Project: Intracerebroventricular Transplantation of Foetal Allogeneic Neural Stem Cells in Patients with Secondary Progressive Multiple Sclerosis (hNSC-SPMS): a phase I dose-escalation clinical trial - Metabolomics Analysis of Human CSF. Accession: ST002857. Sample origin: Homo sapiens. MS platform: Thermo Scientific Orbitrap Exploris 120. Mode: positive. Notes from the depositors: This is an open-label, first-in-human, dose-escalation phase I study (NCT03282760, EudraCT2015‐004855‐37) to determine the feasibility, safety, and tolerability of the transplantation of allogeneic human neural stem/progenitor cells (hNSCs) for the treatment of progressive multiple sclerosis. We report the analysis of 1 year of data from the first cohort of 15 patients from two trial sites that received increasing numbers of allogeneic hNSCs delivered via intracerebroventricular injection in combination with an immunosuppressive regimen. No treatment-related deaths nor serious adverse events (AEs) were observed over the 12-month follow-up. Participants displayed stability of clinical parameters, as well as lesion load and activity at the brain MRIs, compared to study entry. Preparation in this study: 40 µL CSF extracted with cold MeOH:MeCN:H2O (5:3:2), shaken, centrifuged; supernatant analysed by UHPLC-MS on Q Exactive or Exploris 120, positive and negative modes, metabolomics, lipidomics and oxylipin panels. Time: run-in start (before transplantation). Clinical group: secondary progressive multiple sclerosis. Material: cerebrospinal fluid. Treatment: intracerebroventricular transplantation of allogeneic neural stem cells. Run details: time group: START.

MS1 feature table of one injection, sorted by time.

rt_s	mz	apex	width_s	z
228	431.756	2.8e5	2	-
228	222.032	2.6e5	2	-
228	120.526	2.5e5	5	-
228	427.298	2.1e5	2	-
228	119.027	2.0e5	2	-
228	886.525	1.7e5	3	-
228	117.028	1.5e5	4	-
229	188.000	8.1e5	5	-
229	234.132	7.3e5	8	-
229	420.290	6.6e5	4	2
229	434.306	6.5e5	3	2
229	295.883	6.2e5	2	-
229	118.086	6.0e5	3	-
229	129.536	5.9e5	2	-
229	427.261	5.5e5	2	2
229	788.609	5.3e5	4	-
229	410.751	4.9e5	3	-
229	118.029	4.7e5	2	-
229	117.960	4.5e5	12	-
229	812.552	3.7e5	2	2
229	145.954	3.5e5	2	-
229	108.015	3.5e5	4	-
229	556.173	3.2e5	4	-
229	557.666	3.2e5	2	3
229	766.575	3.1e5	4	-
229	502.329	3.0e5	2	-
229	96.961	3.0e5	9	-
229	795.609	2.8e5	3	-
229	155.974	2.5e5	6	-
229	471.727	2.3e5	2	-
229	813.621	2.2e5	5	-
229	131.022	2.2e5	1	-
229	483.260	1.6e5	3	-
229	194.975	7.5e5	3	-
229	336.910	7.4e5	2	-
229	102.536	5.6e5	2	-
229	108.518	4.5e5	2	-
229	412.777	4.1e5	2	-
229	68.495	3.5e5	2	-
229	456.168	3.0e5	7	-
229	338.906	2.9e5	1	-
229	313.929	2.3e5	4	-
229	414.258	2.2e5	3	-
229	297.037	2.0e5	2	-
229	422.268	1.8e5	2	-
229	173.982	8.6e5	2	-
229	151.950	7.8e5	2	-
229	178.991	5.4e5	4	-
229	413.780	4.6e5	4	-
229	800.046	4.5e5	2	-
229	114.518	4.2e5	1	-
229	108.023	4.2e5	2	-
229	153.948	3.7e5	2	-
229	119.528	3.7e5	4	-
229	213.946	3.7e5	3	-
229	340.905	3.2e5	2	-
229	167.963	2.7e5	2	-
229	481.723	2.7e5	2	-
229	399.758	2.7e5	2	-
229	130.958	2.5e5	3	-
229	95.003	2.4e5	2	-
229	297.880	2.3e5	2	-
229	156.989	1.8e5	5	-
229	424.777	1.7e5	2	-
229	115.517	1.6e5	3	-
230	104.507	8.8e5	2	-
230	95.502	7.9e5	2	-
230	175.980	6.9e5	2	-
230	300.055	3.5e5	3	-
230	191.001	2.8e5	3	-
230	115.516	2.7e5	4	-
230	91.009	2.6e5	3	-
230	150.996	2.2e5	3	-
230	435.308	2.0e5	2	-
230	425.756	2.0e5	2	-
230	251.935	2.5e5	5	-
230	121.958	2.0e5	5	-
230	811.669	1.8e5	3	-
230	162.984	1.6e5	2	-
230	486.113	2.3e5	10	-
230	772.585	1.7e5	2	-
230	406.338	1.2e5	2	-
230	116.524	6.3e5	9	-
230	593.158	5.6e5	24	-
230	702.214	2.0e5	8	-
230	193.504	1.6e5	2	-
230	405.824	1.2e5	2	-
230	123.041	1.2e5	2	-
231	149.988	3.6e5	8	-
231	164.994	1.8e5	3	-
231	234.634	2.5e5	5	-
231	67.996	2.3e5	7	-
231	113.029	2.2e5	1	-
231	105.016	1.8e5	5	-
231	156.995	1.6e5	2	-
231	480.157	1.5e5	2	-
231	102.055	1.2e5	2	-
231	72.937	2.2e5	5	-
231	95.044	2.2e5	2	-
231	360.319	2.0e5	2	-
231	247.166	1.6e5	2	-
231	813.684	1.5e5	3	-
231	340.285	1.4e5	2	-
231	248.649	1.4e5	1	-
231	487.110	1.6e5	3	-
232	126.972	6.8e5	12	-
232	119.029	5.3e5	2	-
232	98.016	3.6e5	4	-
232	341.305	2.2e5	5	-
232	272.230	1.6e5	3	-
232	161.494	1.4e5	2	-
232	181.014	1.3e5	1	-
232	249.939	3.4e5	8	-
232	132.004	3.2e5	12	-
232	594.159	3.1e5	25	-
232	256.264	2.3e5	6	-
232	690.583	1.8e5	2	-
232	114.066	1.6e5	2	-
232	173.030	5.2e5	13	-
232	150.014	3.5e5	16	-
232	273.097	1.7e5	2	-
232	288.892	1.6e5	2	-
232	96.515	1.4e5	3	-
233	78.500	2.2e5	3	-
233	174.128	1.7e5	3	-
233	338.342	1.7e5	2	-
233	149.045	1.6e5	6	-
233	611.169	1.5e5	2	-
233	287.980	1.4e5	3	-
233	111.023	4.4e5	7	-
233	521.136	3.9e5	14	-
233	829.697	2.3e5	3	-
233	113.030	1.8e5	2	-
233	330.163	1.7e5	2	-
233	595.138	1.4e5	4	-
233	131.035	5.3e5	2	-
233	891.848	3.9e5	1	-
233	890.447	2.7e5	2	-
233	737.509	2.3e5	1	-
233	794.170	2.0e5	1	-
233	193.989	1.8e5	4	-
233	429.089	1.8e5	4	-
234	318.887	4.8e5	4	-
234	131.930	2.0e5	2	-
234	785.807	1.7e5	3	-
234	83.060	1.6e5	11	-
234	267.196	1.5e5	5	-
234	174.953	4.1e5	5	-
234	890.379	2.2e5	3	-
234	934.549	2.1e5	2	-
234	829.572	1.6e5	2	-
234	114.055	1.5e5	4	-
234	271.917	1.4e5	2	-
234	794.220	3.9e5	2	-
234	890.582	3.0e5	3	-
234	834.731	3.0e5	3	-
234	764.090	2.9e5	4	-
234	835.731	2.7e5	2	-
234	407.820	1.3e5	7	-
235	882.356	4.2e5	3	-
235	794.268	4.0e5	3	-
235	891.714	2.6e5	3	-
235	954.049	2.6e5	6	-
235	955.120	4.5e5	3	-
235	756.496	4.0e5	4	-
235	756.304	2.4e5	2	-
235	836.021	4.1e5	3	-
235	882.299	3.9e5	3	-
235	955.334	2.9e5	4	-
235	595.156	2.0e5	8	-
235	287.980	1.8e5	11	-
235	668.178	1.7e5	17	-
235	721.385	1.6e5	2	-
235	794.171	6.2e5	1	-
235	835.970	3.8e5	4	-
235	98.016	2.5e5	12	-
235	836.180	2.1e5	3	-
235	891.313	2.1e5	2	3
235	829.948	1.8e5	2	-
236	934.435	5.9e5	1	-
236	835.862	4.1e5	2	-
236	359.819	1.6e5	6	-
236	954.120	2.7e5	2	-
236	882.410	2.5e5	3	-
236	797.056	2.2e5	2	-
236	147.984	1.9e5	9	-
236	794.119	7.3e5	1	-
236	934.199	5.0e5	3	-
236	836.229	3.8e5	4	-
236	119.029	3.7e5	2	-
236	836.074	3.1e5	2	-
236	934.139	3.1e5	2	-
236	203.081	2.5e5	13	-
236	756.638	2.1e5	2	-
236	721.974	1.8e5	2	-
237	835.918	3.9e5	6	-
237	107.518	2.0e5	4	-
237	154.967	1.9e5	13	-
237	882.522	3.8e5	2	-
237	225.061	1.7e5	6	-
237	151.035	1.3e5	5	-
237	203.086	1.7e5	8	-
237	105.016	1.6e5	2	-
237	160.005	1.5e5	5	-
237	635.149	1.4e5	4	-
237	127.979	1.1e5	7	-
238	702.214	2.2e5	12	-
238	333.548	1.3e5	6	-
238	785.806	1.7e5	2	-
238	185.983	1.6e5	5	-
238	184.485	1.6e5	2	-
238	119.029	4.1e5	1	-
238	890.648	2.0e5	2	-
238	113.517	2.4e5	7	-
238	234.634	1.3e5	6	-
239	934.082	4.1e5	2	-
239	786.806	2.1e5	2	-
239	161.970	9.0e4	5	-
239	448.118	1.1e5	8	-
239	156.991	5.9e5	2	-
239	537.150	2.2e5	25	-
239	954.978	1.1e5	2	-
239	116.962	7.3e4	1	-
240	955.264	1.6e5	3	-
240	111.530	1.4e5	5	-
240	165.983	1.1e5	4	-
240	72.937	1.0e5	5	-
240	181.996	1.4e5	2	-
240	83.536	1.2e5	8	-
240	611.169	1.1e5	6	-
240	94.547	9.3e4	5	-
240	119.515	8.9e4	3	-
240	93.004	2.0e5	5	-
240	94.546	1.3e5	8	-
240	891.848	1.2e5	3	-
240	271.916	1.1e5	6	-
240	122.964	9.9e4	8	-
240	522.137	9.7e4	8	-
240	190.071	9.4e4	14	-
240	132.035	9.1e4	5	-
240	160.971	1.2e5	5	-
240	77.001	1.1e5	5	-
240	101.011	1.0e5	2	-
240	91.028	8.0e4	2	-
240	157.013	7.7e4	4	-
240	105.954	7.2e4	4	-
241	119.029	3.3e5	4	-
241	251.935	7.5e4	3	-
241	197.001	1.2e5	11	-
241	150.996	9.9e4	8	-
241	703.215	9.3e4	9	-
241	343.248	9.1e4	4	-
241	503.108	7.5e4	6	-
241	175.492	6.8e4	3	-
241	354.932	6.7e4	4	-
241	132.975	9.4e4	12	-
241	131.035	9.3e4	2	-
241	143.997	7.3e4	2	-
242	156.991	5.2e5	6	-
242	259.528	7.2e4	2	-
242	73.047	6.7e4	2	-
242	187.126	6.3e4	2	-
242	78.999	9.4e4	5	-
242	160.972	7.9e4	6	-
243	112.520	3.2e5	7	-
243	94.003	1.3e5	4	-
243	133.975	1.2e5	6	-
243	285.206	8.2e4	4	-
243	120.526	7.4e4	4	-
243	596.156	7.0e4	3	-
243	298.246	6.5e4	2	-
243	284.267	5.4e4	5	-
243	119.029	3.2e5	3	-
243	249.593	1.2e5	8	-
243	129.536	7.2e4	2	-
243	196.994	6.6e4	7	-
243	225.043	6.1e4	2	-
243	329.919	5.9e4	2	-
243	76.039	5.7e4	14	-
243	340.285	1.4e5	10	-
243	156.976	1.2e5	4	-
243	201.984	9.4e4	8	-
243	181.995	7.9e4	2	-
243	143.070	5.2e4	2	-
243	131.035	1.3e5	2	-
243	101.012	7.9e4	5	-
243	165.994	6.8e4	8	-
243	142.991	6.6e4	1	-
243	115.017	5.9e4	2	-
244	113.029	1.2e5	2	-
244	117.538	7.0e4	2	-
244	187.096	5.9e4	3	-
244	100.932	5.9e4	2	-
244	145.035	3.5e5	27	-
244	107.020	2.9e5	4	-
244	102.010	1.8e5	5	-
244	91.009	8.5e4	5	-
244	100.513	6.8e4	2	-
244	138.495	5.6e4	5	-
244	242.982	2.7e5	17	-
244	181.995	9.7e4	5	-
244	143.959	9.4e4	5	-
244	121.958	8.4e4	8	-
244	109.515	7.7e4	1	-
244	535.171	7.6e4	12	-
244	167.963	7.4e4	5	-
244	299.913	1.5e5	14	-
244	227.983	1.4e5	15	-
244	168.484	8.7e4	9	-
245	300.556	8.0e4	5	-
245	281.051	7.3e4	6	-
245	467.125	5.7e4	1	-
245	122.019	5.2e4	5	-
245	90.507	6.5e5	2	-
245	73.532	1.4e5	2	-
245	103.009	1.0e5	8	-
245	334.046	1.0e5	7	-
245	159.113	8.2e4	2	-
245	111.985	7.4e4	10	-
245	145.979	5.3e4	3	-
245	113.029	1.2e5	1	-
245	138.480	7.3e4	4	-
245	131.035	6.5e4	2	-
245	214.004	6.2e4	2	-
245	130.050	6.1e4	2	-
245	90.507	7.7e5	7	-
245	385.347	6.4e4	13	-
245	105.954	6.1e4	2	-
245	259.529	5.4e4	2	-
246	631.193	1.3e5	8	-
246	95.502	1.1e5	2	-
246	297.037	9.0e4	1	-
246	191.001	6.6e4	2	-
246	98.984	6.5e4	3	-
246	487.110	5.6e4	5	-
246	113.029	9.4e4	1	-
246	94.003	8.2e4	9	-
246	69.495	6.8e4	4	-
246	320.884	5.9e4	3	-
246	746.155	5.5e4	5	-
246	115.522	5.4e4	2	-
246	110.512	5.2e4	3	-
246	84.044	5.8e5	17	-
246	300.921	7.0e4	9	-
247	115.964	4.5e5	6	-
247	114.017	1.4e5	5	-
247	538.150	9.9e4	12	-
247	184.961	7.3e4	20	-
247	147.970	2.4e5	13	-
247	282.910	9.1e4	13	-
247	203.081	2.0e5	7	-
247	173.989	1.3e5	13	-
247	294.863	6.9e4	14	-
247	125.964	5.9e4	4	-
247	119.029	2.4e5	1	-
247	143.997	8.3e4	4	-
247	172.996	6.1e4	4	-
248	184.986	5.5e5	2	-
248	113.528	9.2e4	6	-
248	234.634	8.3e4	7	-
248	271.917	6.8e4	4	-
248	187.959	5.6e4	4	-
248	161.970	5.5e4	8	-
248	120.526	5.5e4	5	-
248	101.011	7.9e4	4	-
248	91.505	3.5e5	6	-
248	113.029	1.1e5	4	-
248	155.987	8.5e4	5	-
248	311.222	6.8e4	6	-
248	160.972	6.3e4	6	-
248	94.547	6.0e4	7	-
248	170.118	6.0e4	10	-
248	174.977	5.4e4	13	-
249	159.962	1.2e5	9	-
249	105.954	6.0e4	1	-
249	276.897	2.6e5	24	-
249	119.090	8.5e4	4	-
249	217.998	7.0e4	16	-
249	107.020	2.2e5	2	-
249	704.212	7.6e4	12	-
249	78.500	7.5e4	4	-
249	746.155	6.2e4	29	-
250	169.998	1.0e5	6	-
250	84.081	5.7e4	4	-
250	98.016	1.5e5	1	-
250	297.037	6.7e4	10	-
250	98.014	2.8e5	2	-
250	78.999	7.5e4	12	-
250	109.516	6.2e4	2	-
250	100.513	5.3e4	4	-
250	176.972	6.7e5	29	-
250	197.992	8.0e4	17	-
250	217.034	7.9e4	8	-
250	181.996	7.7e4	1	-
251	118.086	8.9e5	5	-
251	184.986	4.6e5	16	-
251	156.966	2.6e5	24	-
251	128.951	1.6e5	26	-
251	101.012	8.1e4	4	-
251	214.004	6.0e4	6	-
